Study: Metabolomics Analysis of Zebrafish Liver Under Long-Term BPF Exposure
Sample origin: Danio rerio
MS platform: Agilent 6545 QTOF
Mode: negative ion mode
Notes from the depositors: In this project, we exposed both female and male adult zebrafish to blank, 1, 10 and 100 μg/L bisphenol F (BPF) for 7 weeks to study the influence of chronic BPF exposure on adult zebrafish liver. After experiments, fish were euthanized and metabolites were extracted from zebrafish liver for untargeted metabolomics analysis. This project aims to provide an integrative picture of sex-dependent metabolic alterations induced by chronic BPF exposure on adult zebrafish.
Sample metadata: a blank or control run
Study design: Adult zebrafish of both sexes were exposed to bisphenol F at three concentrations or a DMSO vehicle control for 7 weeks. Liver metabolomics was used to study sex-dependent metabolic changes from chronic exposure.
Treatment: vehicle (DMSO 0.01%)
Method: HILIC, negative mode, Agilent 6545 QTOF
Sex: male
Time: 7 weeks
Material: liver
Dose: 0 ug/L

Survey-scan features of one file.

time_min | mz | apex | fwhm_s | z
4.97 | 171.1 | 9.5e2 | 8 | -
4.98 | 131.0 | 5.4e2 | 11 | -
4.98 | 173.1 | 3.8e2 | 9 | -
5.00 | 210.9 | 3.3e3 | 14 | -
5.00 | 114.1 | 8.9e2 | 9 | -
5.00 | 246.1 | 6.6e2 | 9 | -
5.00 | 348.9 | 5.2e2 | 13 | -
5.00 | 288.9 | 4.5e2 | 13 | -
5.00 | 143.1 | 3.8e2 | 28 | -
5.02 | 208.9 | 7.8e3 | 14 | 1
5.02 | 97.0 | 5.7e3 | 8 | -
5.02 | 227.0 | 2.5e3 | 15 | -
5.02 | 99.0 | 2.0e3 | 8 | -
5.02 | 134.9 | 5.7e2 | 5 | -
5.02 | 195.8 | 4.4e2 | 6 | -
5.02 | 197.8 | 4.3e2 | 4 | -
5.02 | 134.9 | 4.2e2 | 8 | -
5.03 | 229.0 | 9.5e2 | 15 | -
5.03 | 282.1 | 6.3e2 | 10 | -
5.03 | 132.9 | 4.5e2 | 8 | -
5.03 | 312.9 | 3.6e2 | 6 | -
5.05 | 212.0 | 1.2e3 | 11 | -
5.05 | 346.9 | 6.5e2 | 11 | -
5.07 | 123.9 | 6.6e2 | 21 | -
5.08 | 157.1 | 4.2e2 | 78 | -
5.08 | 149.0 | 3.6e2 | 6 | -
5.10 | 286.9 | 1.0e3 | 14 | -
5.12 | 115.1 | 4.5e2 | 19 | -
5.12 | 111.0 | 3.6e2 | 9 | -
5.13 | 138.0 | 1.6e3 | 12 | -
5.15 | 135.0 | 2.8e3 | 8 | -
5.15 | 312.0 | 4.8e2 | 9 | -
5.15 | 81.0 | 4.0e2 | 13 | -
5.20 | 337.9 | 1.4e3 | 94 | -
5.20 | 336.9 | 7.7e2 | 26 | -
5.20 | 229.1 | 3.9e2 | 37 | -
5.23 | 293.2 | 4.5e2 | 27 | -
5.23 | 140.1 | 4.3e2 | 82 | -
5.27 | 173.0 | 3.1e3 | 30 | -
5.27 | 310.1 | 6.6e2 | 8 | -
5.28 | 154.9 | 1.3e3 | 28 | -
5.30 | 339.9 | 5.6e2 | 83 | -
5.30 | 305.0 | 3.8e2 | 6 | -
5.32 | 179.1 | 1.7e3 | 9 | -
5.32 | 232.9 | 1.3e3 | 31 | -
5.32 | 131.0 | 5.4e2 | 5 | -
5.33 | 311.2 | 4.6e2 | 33 | -
5.36 | 180.1 | 1.7e3 | 8 | -
5.36 | 354.0 | 1.1e3 | 9 | -
5.36 | 175.0 | 6.0e2 | 29 | -
5.40 | 157.1 | 4.5e2 | 29 | -
5.40 | 293.0 | 4.2e2 | 44 | -
5.43 | 165.0 | 1.0e3 | 19 | -
5.43 | 174.0 | 8.8e2 | 29 | -
5.43 | 310.9 | 6.4e2 | 25 | -
5.45 | 252.1 | 3.0e3 | 9 | 1
5.46 | 95.0 | 1.6e4 | 134 | -
5.46 | 280.1 | 1.4e3 | 8 | -
5.46 | 184.1 | 5.8e2 | 84 | -
5.48 | 173.0 | 7.2e3 | 28 | -
5.50 | 135.0 | 7.7e3 | 9 | 1
5.50 | 309.0 | 6.7e2 | 8 | -
5.50 | 239.0 | 5.4e2 | 6 | -
5.50 | 335.0 | 4.3e2 | 6 | -
5.51 | 168.0 | 6.4e2 | 8 | -
5.51 | 102.1 | 4.4e2 | 15 | -
5.53 | 209.0 | 5.0e2 | 52 | -
5.53 | 342.0 | 4.3e2 | 4 | -
5.56 | 89.0 | 1.4e3 | 4 | -
5.58 | 167.0 | 8.0e3 | 7 | -
5.58 | 335.1 | 8.5e2 | 5 | -
5.60 | 347.1 | 4.3e2 | 6 | -
5.61 | 154.0 | 1.2e3 | 8 | -
5.63 | 201.0 | 3.9e2 | 24 | -
5.65 | 385.0 | 4.9e2 | 10 | -
5.68 | 203.1 | 1.3e5 | 9 | 1
5.68 | 391.1 | 1.5e3 | 8 | -
5.68 | 99.0 | 1.4e3 | 13 | -
5.68 | 403.0 | 1.3e3 | 10 | -
5.68 | 171.0 | 8.2e2 | 10 | -
5.68 | 415.1 | 5.3e2 | 6 | -
5.68 | 85.0 | 4.0e2 | 7 | -
5.68 | 487.1 | 3.9e2 | 5 | -
5.70 | 383.1 | 2.0e3 | 10 | -
5.70 | 395.1 | 1.1e3 | 11 | -
5.73 | 104.0 | 5.8e3 | 61 | -
5.75 | 87.0 | 3.8e2 | 17 | -
5.75 | 560.9 | 3.6e2 | 90 | -
5.80 | 113.0 | 1.5e3 | 15 | -
5.81 | 245.0 | 4.2e3 | 8 | -
5.83 | 191.0 | 1.6e3 | 62 | -
5.85 | 129.0 | 1.0e3 | 59 | -
5.85 | 215.1 | 6.3e2 | 32 | -
5.85 | 175.0 | 4.4e2 | 19 | -
5.85 | 239.0 | 4.2e2 | 14 | -
5.86 | 784.2 | 5.7e2 | 8 | -
5.86 | 232.9 | 5.0e2 | 20 | -
5.88 | 293.2 | 4.5e2 | 23 | -
5.88 | 311.2 | 3.9e2 | 15 | -
5.90 | 361.0 | 1.9e3 | 15 | -
